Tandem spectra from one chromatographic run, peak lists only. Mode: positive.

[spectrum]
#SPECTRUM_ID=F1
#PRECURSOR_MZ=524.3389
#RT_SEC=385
Peak m/z	rel. int.
133.1055	6
215.1520	5
230.0688	4
299.1515	6
303.2079	4
382.2374	25
383.2399	11
421.2951	6
445.2088	5
458.3352	5
490.2411	5
506.2697	4
506.3204	13
506.3906	5
507.3234	11
522.2638	5
522.5951	6
524.3328	100

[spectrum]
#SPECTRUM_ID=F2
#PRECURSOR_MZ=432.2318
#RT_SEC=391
Peak m/z	rel. int.
109.0998	1
165.1257	1
169.0515	1
239.1424	1
251.0832	1
270.9613	1
273.1816	1
281.1626	1
290.1741	1
309.1663	2
321.2385	1
323.6773	1
357.1686	1
396.2962	1
429.2715	31
429.8017	1
430.2732	17
432.2270	100

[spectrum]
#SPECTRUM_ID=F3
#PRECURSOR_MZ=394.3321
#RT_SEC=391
Peak m/z	rel. int.
169.0809	5
183.1005	7
226.1493	8
241.1381	9
248.0930	5
255.1616	6
256.1354	5
295.1885	15
305.2404	6
317.2075	13
319.0107	6
333.1618	5
351.1458	7
365.2101	5
378.2063	5
379.2773	10
392.3232	5
394.3282	100

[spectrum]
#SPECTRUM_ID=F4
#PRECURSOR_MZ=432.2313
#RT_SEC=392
Peak m/z	rel. int.
97.0628	1
157.0604	1
160.1106	2
215.1547	1
287.1985	2
290.1684	3
307.1539	1
317.2036	2
323.2192	2
368.8783	1
396.2483	2
396.3277	1
413.3056	2
414.3061	1
421.2989	1
429.2715	37
430.2733	22
432.2263	100

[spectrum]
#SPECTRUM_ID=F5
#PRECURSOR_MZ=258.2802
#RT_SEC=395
Peak m/z	rel. int.
99.1129	7
121.1033	11
123.0834	7
128.1558	9
167.0341	7
178.9897	8
186.9187	10
189.1609	9
207.1761	9
216.0579	7
221.1398	10
229.0556	7
237.1075	8
241.1238	7
251.1907	8
256.2612	10
256.2984	51
258.2784	100

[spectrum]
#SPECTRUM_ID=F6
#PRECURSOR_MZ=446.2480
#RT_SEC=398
Peak m/z	rel. int.
150.1346	66
151.0211	60
155.0144	57
163.0683	59
181.0150	69
185.0837	61
223.0810	67
223.1429	59
237.1492	77
252.1505	63
267.2102	63
347.2550	88
367.2824	60
415.2910	85
430.3401	100
431.2767	82
443.6604	85
444.3059	87

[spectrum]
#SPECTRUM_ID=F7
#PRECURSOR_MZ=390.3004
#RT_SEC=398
Peak m/z	rel. int.
147.1206	5
222.1208	4
267.1528	7
269.2014	5
279.1046	5
309.1950	5
323.1698	6
323.7497	5
326.1319	5
345.2049	5
352.6512	4
382.1266	4
387.2462	9
388.2344	5
388.2510	5
388.2953	7
388.3212	9
390.2961	100

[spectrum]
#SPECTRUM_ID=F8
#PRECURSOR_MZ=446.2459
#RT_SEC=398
Peak m/z	rel. int.
121.1043	9
155.1039	9
155.8831	8
173.0606	9
245.0246	7
269.1140	7
282.1486	8
306.2413	8
325.6541	10
345.2379	15
349.1876	8
367.2258	8
409.3056	8
410.2573	12
420.2057	8
443.7534	9
444.2548	11
446.2432	100

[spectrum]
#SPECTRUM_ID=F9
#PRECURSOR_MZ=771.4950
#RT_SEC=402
Peak m/z	rel. int.
243.0691	11
273.1320	11
287.1790	10
317.2107	17
361.1906	9
400.3009	10
429.2656	16
431.2773	9
437.7409	9
458.2807	10
498.9130	9
553.3957	12
568.2946	11
595.0634	11
598.3353	9
751.5049	10
763.7818	10
771.4850	100

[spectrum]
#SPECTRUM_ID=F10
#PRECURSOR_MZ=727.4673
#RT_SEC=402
Peak m/z	rel. int.
138.0837	9
149.0638	10
162.8425	10
185.1139	10
206.8840	11
223.0177	11
229.0440	8
275.2346	9
301.2155	8
335.1214	8
377.1746	9
428.2158	8
430.0464	10
712.4156	10
723.4919	10
725.3669	9
725.4205	10
727.4573	100

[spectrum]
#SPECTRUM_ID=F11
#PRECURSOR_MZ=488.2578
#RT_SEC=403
Peak m/z	rel. int.
125.0989	1
177.0967	1
270.2025	1
355.6778	1
365.1616	1
391.1945	1
403.1811	1
405.2418	1
406.2308	3
407.2405	1
413.2582	1
413.3027	2
438.9492	1
452.2822	2
454.2521	2
470.2709	2
485.2875	2
488.2546	100

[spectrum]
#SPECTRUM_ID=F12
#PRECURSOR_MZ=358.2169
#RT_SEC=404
Peak m/z	rel. int.
100.0803	8
150.0713	8
169.0648	6
178.0736	6
189.1102	8
198.1353	6
201.0935	6
217.1917	5
233.1282	7
241.1889	6
247.1632	6
265.2361	6
290.2325	5
333.3054	8
341.1965	5
343.3026	6
356.2486	5
358.2119	100

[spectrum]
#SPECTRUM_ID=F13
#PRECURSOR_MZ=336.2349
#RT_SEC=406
Peak m/z	rel. int.
105.0695	13
121.0999	3
123.1168	3
147.1158	3
149.0927	2
165.1337	2
188.1106	3
190.1683	3
200.1079	13
201.1116	3
205.0842	2
214.1213	12
226.1170	6
254.1573	3
266.1537	2
280.1729	2
302.1591	3
336.2322	100

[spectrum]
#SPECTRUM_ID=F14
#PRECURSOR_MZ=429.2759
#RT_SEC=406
Peak m/z	rel. int.
157.1017	6
158.1151	7
162.0940	7
171.1233	6
177.1347	6
183.1207	6
188.1044	7
226.9511	9
248.1468	7
286.2531	9
290.1725	10
298.1076	6
358.2083	9
385.3245	6
413.3102	10
418.6730	6
427.3038	36
429.2709	100

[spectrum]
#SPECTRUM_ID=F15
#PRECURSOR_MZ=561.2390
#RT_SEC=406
Peak m/z	rel. int.
107.0860	5
173.0946	5
177.0924	5
205.0899	5
205.1223	31
206.1266	9
226.9552	5
238.9594	5
245.1170	15
247.1352	6
263.1335	5
273.1088	5
279.2010	5
340.1204	7
359.1875	9
359.2347	5
369.6555	6
561.2351	100

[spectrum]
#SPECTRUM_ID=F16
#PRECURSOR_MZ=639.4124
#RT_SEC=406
Peak m/z	rel. int.
120.0596	4
214.0967	4
234.1748	4
274.1195	4
287.1418	4
299.8145	4
301.1430	8
329.2375	5
356.0831	4
358.2140	100
359.1091	4
359.2163	46
360.2172	7
363.1447	5
364.2476	4
553.3002	5
581.2392	4
639.4099	56

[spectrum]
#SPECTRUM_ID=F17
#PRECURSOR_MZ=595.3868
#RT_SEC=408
Peak m/z	rel. int.
133.0963	8
183.1016	8
186.0896	7
205.1140	7
211.1594	9
243.1275	9
246.1190	8
289.0737	7
303.1524	8
317.2325	7
319.2290	11
321.1766	9
358.2191	8
469.2435	12
523.2962	7
533.3025	8
552.3136	8
595.3782	100

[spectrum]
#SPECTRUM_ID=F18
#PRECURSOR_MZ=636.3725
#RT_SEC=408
Peak m/z	rel. int.
151.0529	14
174.1486	14
175.1139	16
287.1515	16
291.2401	15
294.2231	16
302.1379	14
321.1118	14
358.2151	100
359.2166	41
364.1386	20
383.2980	15
448.1701	16
553.2919	22
565.8384	16
567.3380	15
627.8015	18
634.4540	27

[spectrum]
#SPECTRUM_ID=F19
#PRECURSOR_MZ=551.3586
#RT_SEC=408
Peak m/z	rel. int.
127.1079	7
175.0665	10
240.1050	9
259.0809	8
285.1852	8
287.1414	10
306.1225	9
345.1376	8
383.2435	12
405.2010	9
470.2744	9
488.7351	10
509.7867	8
512.3333	8
513.2812	9
532.3010	8
537.5025	8
551.3561	100

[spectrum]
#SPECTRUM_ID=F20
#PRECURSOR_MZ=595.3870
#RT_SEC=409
Peak m/z	rel. int.
131.0878	5
179.1506	5
243.0466	4
244.1183	6
245.0926	5
297.1284	5
311.1326	5
315.1759	5
335.1132	5
350.2699	6
405.1646	5
483.1933	5
509.2642	5
509.3638	5
535.1237	5
566.2640	5
583.2838	5
595.3784	100

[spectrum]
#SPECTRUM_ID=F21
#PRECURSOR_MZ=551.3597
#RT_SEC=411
Peak m/z	rel. int.
111.0413	5
125.0965	5
163.0760	7
186.0898	7
195.1184	5
215.0995	5
253.0807	6
290.1612	5
337.2814	7
375.1476	5
435.2496	5
451.5518	6
466.2683	8
468.2600	5
516.7400	7
518.9910	6
548.2692	5
551.3546	100

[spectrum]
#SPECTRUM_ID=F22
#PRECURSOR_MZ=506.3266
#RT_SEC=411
Peak m/z	rel. int.
155.0641	6
156.0869	4
158.0775	4
166.0992	5
238.1293	4
242.9943	4
257.0636	3
323.2340	4
341.2039	4
353.2979	4
359.2485	4
402.2141	4
409.2055	5
440.1505	4
473.5391	4
488.3154	5
489.3561	4
506.3234	100

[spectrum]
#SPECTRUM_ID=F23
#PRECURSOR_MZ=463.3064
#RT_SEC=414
Peak m/z	rel. int.
91.0491	5
137.1287	5
141.1525	5
193.0610	5
201.1761	4
284.1110	5
313.1446	4
353.2007	5
385.2101	5
416.2383	5
418.0581	5
419.1905	6
432.3095	7
434.2472	6
461.2377	5
461.2761	5
461.3203	5
463.3029	100

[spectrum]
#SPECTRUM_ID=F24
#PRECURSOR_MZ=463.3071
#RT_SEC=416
Peak m/z	rel. int.
127.0362	50
151.0726	45
154.0743	64
154.9922	53
193.0416	44
193.1038	48
199.1086	55
210.1226	47
217.0861	46
221.1281	41
235.0435	40
259.2445	39
337.1502	69
377.1925	100
411.1928	41
417.1144	44
432.2940	42
461.3273	56

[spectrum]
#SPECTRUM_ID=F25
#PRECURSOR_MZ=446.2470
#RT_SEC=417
Peak m/z	rel. int.
135.1085	2
145.1027	2
199.1536	2
207.1378	4
207.1798	2
257.1052	2
317.2612	2
321.2013	3
363.2483	3
364.2644	2
365.1577	2
380.2326	6
382.2357	3
414.2485	3
443.1917	4
443.3117	2
444.1886	2
446.2436	100

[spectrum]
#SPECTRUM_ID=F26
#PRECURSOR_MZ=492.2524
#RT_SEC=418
Peak m/z	rel. int.
82.9372	8
165.0620	6
237.0283	32
238.0356	14
239.0251	14
278.2095	34
279.2090	15
288.9235	9
294.2482	6
313.1692	6
435.3078	6
449.1865	6
452.3092	7
466.7552	7
489.3352	10
490.2526	6
490.3283	18
492.2481	100

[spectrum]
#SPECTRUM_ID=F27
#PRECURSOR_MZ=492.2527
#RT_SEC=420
Peak m/z	rel. int.
184.9970	4
237.0264	27
238.0329	9
239.0253	5
278.2105	34
279.2137	8
280.1141	3
281.2161	3
288.9178	4
290.1100	4
323.2085	4
417.9883	4
443.0149	4
451.2778	5
451.3270	5
456.2961	4
490.2529	9
492.2482	100

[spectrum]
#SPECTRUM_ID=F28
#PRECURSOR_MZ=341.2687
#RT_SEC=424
Peak m/z	rel. int.
111.1190	4
129.1334	6
131.0858	4
135.1178	6
197.1533	6
203.0685	5
214.0618	7
216.1653	6
234.1992	5
263.0916	4
289.2028	4
301.1912	5
303.0974	6
308.1740	6
339.1998	4
339.2511	6
341.2656	100

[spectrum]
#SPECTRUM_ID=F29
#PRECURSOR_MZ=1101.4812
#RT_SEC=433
Peak m/z	rel. int.
131.0859	10
189.0941	12
189.1269	10
241.1027	9
291.1490	10
362.9175	9
415.1622	10
557.2227	10
561.2332	93
562.2375	13
563.2311	21
567.2371	13
739.2902	12
825.3505	12
987.3988	11
998.4200	15
1099.5728	13
1101.4720	100

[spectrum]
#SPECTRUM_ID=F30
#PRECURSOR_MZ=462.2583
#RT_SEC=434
Peak m/z	rel. int.
146.0731	10
150.0740	12
175.1485	9
208.1197	9
260.9590	9
267.1035	9
279.1613	9
289.2030	10
345.2826	10
369.2159	9
383.3028	11
396.2734	12
397.2952	11
397.3557	9
429.3039	9
460.2554	100
460.3185	19
462.2570	12

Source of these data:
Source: Cyanobacteria
Acquired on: maXis
Preparation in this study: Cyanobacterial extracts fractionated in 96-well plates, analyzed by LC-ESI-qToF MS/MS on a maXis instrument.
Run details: method: LC-ESI-qToF MS/MS, maXis
Title: Cyanobacteria
Repository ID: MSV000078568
